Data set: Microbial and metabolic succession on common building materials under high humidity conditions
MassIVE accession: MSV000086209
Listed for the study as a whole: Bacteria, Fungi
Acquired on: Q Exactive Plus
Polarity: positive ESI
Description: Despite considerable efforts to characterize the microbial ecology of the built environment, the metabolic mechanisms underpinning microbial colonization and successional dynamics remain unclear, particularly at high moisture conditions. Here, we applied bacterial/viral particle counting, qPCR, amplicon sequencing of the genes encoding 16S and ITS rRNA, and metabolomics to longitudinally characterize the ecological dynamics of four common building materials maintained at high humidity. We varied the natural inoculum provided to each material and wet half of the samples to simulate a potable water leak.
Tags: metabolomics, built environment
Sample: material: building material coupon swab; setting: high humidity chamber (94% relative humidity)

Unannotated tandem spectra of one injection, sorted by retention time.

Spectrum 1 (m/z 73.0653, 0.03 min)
73.0654; 100
55.0549; 64
56.0502; 12
64.1013; 10
64.8130; 8
64.3284; 7
59.3610; 7
51.1551; 7

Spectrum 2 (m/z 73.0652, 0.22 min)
73.0653; 100
55.0549; 62
56.0502; 10
50.6370; 7
57.0706; 7
55.1081; 7
56.9286; 6

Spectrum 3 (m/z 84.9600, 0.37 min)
56.9656; 100
67.0171; 41
84.9601; 22
67.0547; 11
69.0335; 10

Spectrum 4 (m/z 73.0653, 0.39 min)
73.0653; 100
55.0550; 66
66.9890; 10
56.0500; 9

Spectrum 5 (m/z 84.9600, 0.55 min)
56.9655; 100
84.9602; 36
67.0547; 20
67.0171; 18

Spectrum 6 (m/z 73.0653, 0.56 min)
73.0654; 100
55.0550; 58
56.0502; 10
52.2705; 7
67.2906; 6
67.0696; 6
52.4184; 6
63.0628; 6

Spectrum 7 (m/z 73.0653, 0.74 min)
73.0654; 100
55.0549; 69
56.0501; 15
56.9655; 7
53.4144; 6
54.3686; 6
59.1782; 6
50.0009; 6
64.0058; 6
51.0065; 6
50.5698; 5

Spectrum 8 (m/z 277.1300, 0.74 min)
157.0491; 100
115.0390; 18
129.0180; 17
133.0494; 11
158.0527; 6
105.0185; 5
114.0915; 5
111.0079; 4
253.8804; 4
139.0025; 4
213.9222; 3

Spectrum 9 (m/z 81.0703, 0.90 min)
81.0703; 100
79.0547; 77
53.0393; 10
56.9654; 5

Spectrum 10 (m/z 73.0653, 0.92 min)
73.0654; 100
55.0549; 77
56.0503; 10
69.9023; 6
60.7097; 6
67.8218; 5
62.7972; 5
50.1687; 4

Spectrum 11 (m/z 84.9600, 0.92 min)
56.9655; 100
67.0172; 44
84.9602; 41
67.0548; 17
57.0341; 6

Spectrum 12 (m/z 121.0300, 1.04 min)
84.9601; 100
93.0702; 8
102.9702; 7
56.9655; 6
121.0284; 5
79.0546; 5
104.0089; 4
59.0498; 3
79.0183; 3

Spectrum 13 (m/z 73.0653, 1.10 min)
56.9656; 100
73.0654; 94
55.0550; 43
56.0502; 10
60.2637; 5
53.4199; 5

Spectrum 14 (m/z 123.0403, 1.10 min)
86.9931; 100
105.0034; 68
68.9827; 29
79.0184; 17
87.9937; 8
56.9655; 8
70.0131; 6
106.0041; 6
88.0235; 5
100.0246; 4
82.0142; 3
81.0704; 3
69.9834; 2

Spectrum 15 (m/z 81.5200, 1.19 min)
71.0297; 100
56.9655; 18
58.9985; 9
60.9582; 7
62.0243; 5
72.0284; 3

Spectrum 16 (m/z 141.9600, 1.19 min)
82.0142; 100
100.0246; 79
113.9637; 39
88.9529; 28
83.0149; 19
101.0253; 18
84.0118; 13
102.0224; 9
101.0087; 8
72.9377; 8
118.0349; 8
56.9654; 7
84.9601; 6
119.0192; 6
56.9428; 6
130.0095; 2
55.0549; 2
83.0861; 2

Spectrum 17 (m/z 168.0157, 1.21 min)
84.9601; 100
128.0191; 52
110.0088; 38
102.9705; 7
85.9635; 7
82.0142; 5
100.0246; 5
125.9861; 5
105.9631; 3
146.0295; 3
86.9930; 3
56.9655; 2
86.9561; 2

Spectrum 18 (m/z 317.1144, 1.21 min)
214.9169; 100
232.9276; 83
186.9227; 38
84.9603; 38
216.9510; 33
248.9003; 30
250.9388; 24
230.8899; 19
204.9334; 11
247.1214; 9
234.9614; 9
246.9986; 9
158.9281; 8
248.9561; 8
198.9398; 7
234.8848; 6
230.9475; 6
271.9021; 6
153.1653; 6
248.9960; 6
258.9442; 5
64.0328; 5
142.9784; 5
188.9551; 5
117.9388; 4

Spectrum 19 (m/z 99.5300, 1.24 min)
56.9655; 100
79.0183; 51
88.0235; 20
70.0131; 18
82.0142; 6
61.0079; 3

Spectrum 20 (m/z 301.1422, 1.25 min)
214.9171; 100
232.9273; 68
301.1396; 62
236.9211; 32
218.9105; 30
84.9602; 29
216.9511; 23
186.9221; 11
204.9333; 10
250.9385; 10
145.0169; 9
254.9310; 8
281.9135; 6
196.0414; 6
84.0813; 6
161.9510; 5
177.0716; 5
60.9806; 5

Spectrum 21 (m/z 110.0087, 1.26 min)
56.9655; 100
79.0183; 81
88.0235; 46
70.0132; 25
87.0043; 7
61.0080; 5

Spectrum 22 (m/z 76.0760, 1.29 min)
58.0658; 100
56.9655; 83
76.0762; 37
59.0736; 35
67.5105; 5
58.5052; 5

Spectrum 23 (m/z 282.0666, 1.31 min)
194.9984; 100
208.0301; 84
282.0674; 27
216.9501; 23
223.0544; 17
150.0777; 16
118.0867; 13
218.9484; 12
234.9617; 7
235.9631; 6
84.9603; 6
217.9528; 5
236.9579; 4
136.9886; 3
212.1138; 3
154.1339; 3
113.9341; 3
138.8536; 3
70.0921; 2
63.9333; 2

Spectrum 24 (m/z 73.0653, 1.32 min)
56.9655; 100
73.0653; 44
55.0548; 28
58.0658; 14
68.8332; 5
51.4919; 5
59.3371; 5

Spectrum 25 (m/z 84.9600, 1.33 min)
56.9655; 100
84.9601; 34

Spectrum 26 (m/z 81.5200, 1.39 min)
71.0297; 100
56.9654; 23
79.0547; 23
72.0284; 8
60.9583; 7
62.0245; 6
58.9986; 5
63.9170; 3

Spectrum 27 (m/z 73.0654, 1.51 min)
73.0654; 100
55.0550; 83
56.0501; 41
56.9654; 16
66.0122; 8

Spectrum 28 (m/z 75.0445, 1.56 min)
58.0658; 100
57.0342; 67
56.9655; 45
59.0736; 30
75.0445; 13
69.1561; 3
55.1940; 2

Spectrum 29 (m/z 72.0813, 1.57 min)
72.0813; 100
55.0549; 69
57.0579; 33
56.0501; 12
55.0184; 4
53.0392; 3
68.7266; 3

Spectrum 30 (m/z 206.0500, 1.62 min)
146.9722; 100
86.0969; 67
126.0890; 17
145.0736; 17

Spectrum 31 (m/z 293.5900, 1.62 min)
202.0594; 100
193.0542; 9
104.1072; 4
212.0420; 4
171.0411; 3
203.0495; 3
203.0627; 2
212.0572; 2
157.0493; 2
184.0486; 2

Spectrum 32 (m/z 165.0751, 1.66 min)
69.0341; 100
120.0809; 36
83.0496; 34
85.0289; 33
165.0757; 24
147.0650; 21
99.0443; 17
111.0443; 17
129.0546; 14
57.0342; 13
61.0291; 12
81.0339; 11
123.0441; 6
71.0497; 6
87.0444; 3
73.0290; 3
103.0392; 2

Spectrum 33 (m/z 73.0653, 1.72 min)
73.0654; 100
55.0548; 53
56.0501; 11
57.1845; 9
69.2681; 8
51.5020; 6

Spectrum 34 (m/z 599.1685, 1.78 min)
333.0475; 100
321.0479; 72
239.0433; 64
297.0492; 48
221.0330; 45
281.0538; 45
381.0696; 19
351.0592; 18
399.0815; 18
309.0501; 8
184.0628; 5
316.3011; 5
285.2915; 5
224.2292; 5
86.9049; 4
89.9133; 4
50.9080; 3

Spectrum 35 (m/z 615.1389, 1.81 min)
255.0155; 100
415.0526; 100
297.0261; 74
128.0705; 29
237.0054; 29
313.0202; 19
111.0444; 18
199.9767; 15
322.0341; 12
309.0252; 11
325.0203; 7
254.0075; 7
419.0844; 5
255.0972; 5
231.0419; 4
173.9606; 4
300.2372; 4
244.8590; 4
104.1066; 3
153.9877; 3
99.0642; 3
132.9580; 3

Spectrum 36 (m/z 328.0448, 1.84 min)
98.9844; 100
255.0150; 27
268.0232; 24
232.0013; 15
192.0465; 14
237.0055; 12
205.0681; 10
191.0223; 9
212.1051; 9
184.0634; 9
163.9764; 8
281.0552; 7
174.9917; 7
173.9609; 7
239.0430; 6
132.9585; 4
145.9659; 4
183.9816; 4
184.9819; 3
201.0515; 3
199.9765; 3
231.0189; 3
158.9741; 3
86.0968; 3
207.0447; 3
237.0275; 2
164.1066; 2
104.1071; 2

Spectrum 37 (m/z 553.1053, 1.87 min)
255.0155; 100
419.0840; 58
237.0048; 21
371.0255; 16
309.0240; 12
132.9583; 6
297.0259; 5
104.1071; 5
256.0186; 5
420.0888; 2
184.0639; 2

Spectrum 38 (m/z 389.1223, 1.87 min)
206.0459; 100
389.1226; 83
205.0679; 72
225.0543; 61
206.0717; 53
207.0444; 44
267.0643; 28
171.0229; 28
159.0229; 24
281.0799; 17
189.0336; 15
249.0547; 13
145.0074; 13
371.1120; 12
263.0700; 10
207.0737; 10
121.0078; 10
221.0334; 9
185.0385; 9
239.0451; 8
255.0166; 7
267.0387; 7
81.0339; 5
197.0386; 4
201.0331; 4
69.0340; 4
173.0389; 4
146.9727; 3

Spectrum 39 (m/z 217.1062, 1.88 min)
217.1054; 100
69.0705; 86
155.0699; 80
173.0806; 79
111.1169; 57
111.0441; 42
83.0496; 20
89.0601; 18
131.0014; 17
149.0121; 15
177.0056; 15
172.0963; 14
72.0814; 12
55.0548; 10
101.0600; 10
129.0699; 9
129.0546; 8
199.0969; 8
57.0704; 4
69.0342; 4
156.0737; 4
174.0847; 4
200.0918; 3
83.0862; 3
170.1177; 3
71.0861; 3
86.0967; 3
99.0441; 3

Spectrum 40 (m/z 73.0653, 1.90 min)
73.0654; 100
55.0548; 50
52.7233; 9
56.0503; 9
70.7518; 8
64.4043; 7
62.3756; 7

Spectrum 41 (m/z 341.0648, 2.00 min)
225.0540; 100
207.0442; 72
171.0224; 34
225.0065; 30
145.0076; 25
159.0235; 24
281.0444; 23
202.0600; 19
189.0342; 17
121.0078; 16
263.0353; 8
176.9976; 8
177.0341; 7
147.0229; 7
231.0355; 7
173.0016; 6
149.0022; 6
239.0437; 6
249.0269; 6
224.1275; 5
332.9944; 5
159.0653; 5
279.0168; 5
85.0290; 4
233.0613; 4
173.0388; 4
198.2120; 4
99.9583; 4

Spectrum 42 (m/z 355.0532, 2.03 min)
221.0327; 100
239.0432; 92
255.0155; 25
161.0123; 9
237.0066; 4
132.9577; 4
337.0429; 4
98.9844; 4
240.0464; 4
179.0223; 4
98.9759; 4
221.0535; 4
73.0471; 3
285.0080; 3
293.0551; 3
161.0957; 3
206.0084; 3
222.0363; 3
249.1844; 2
257.0567; 2
173.0217; 2
347.6798; 2
158.9961; 2

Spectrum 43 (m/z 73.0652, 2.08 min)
73.0655; 100
55.0549; 57
56.0499; 13
71.3591; 11
58.2992; 9
65.6945; 9
59.5915; 8

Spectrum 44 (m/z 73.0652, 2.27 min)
73.0654; 100
55.0549; 77
56.0501; 17
60.2619; 11
52.7642; 9
50.4720; 8
63.7380; 8
51.4041; 8

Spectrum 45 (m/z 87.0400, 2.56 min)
56.9656; 100
69.0339; 60
70.0657; 38
59.0498; 31

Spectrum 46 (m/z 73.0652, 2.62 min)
73.0655; 100
55.0550; 63
56.0502; 10
56.9655; 9
69.2112; 6
62.6904; 5
59.4813; 5
67.1473; 5
61.5151; 4

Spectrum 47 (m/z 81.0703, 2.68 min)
81.0703; 100
79.0547; 57
53.0392; 6
73.9981; 5

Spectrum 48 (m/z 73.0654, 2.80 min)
73.0653; 100
55.0549; 56
56.0503; 8
51.4976; 8
55.5194; 6
52.4967; 6

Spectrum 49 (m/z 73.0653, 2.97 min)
73.0653; 100
55.0550; 53
56.0502; 12
56.9655; 6
67.5924; 5
60.5609; 4

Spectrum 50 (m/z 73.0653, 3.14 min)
73.0654; 100
55.0549; 73
56.0501; 12
64.1225; 6
68.3483; 6

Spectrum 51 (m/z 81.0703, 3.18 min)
81.0704; 100
79.0548; 69
53.0393; 7
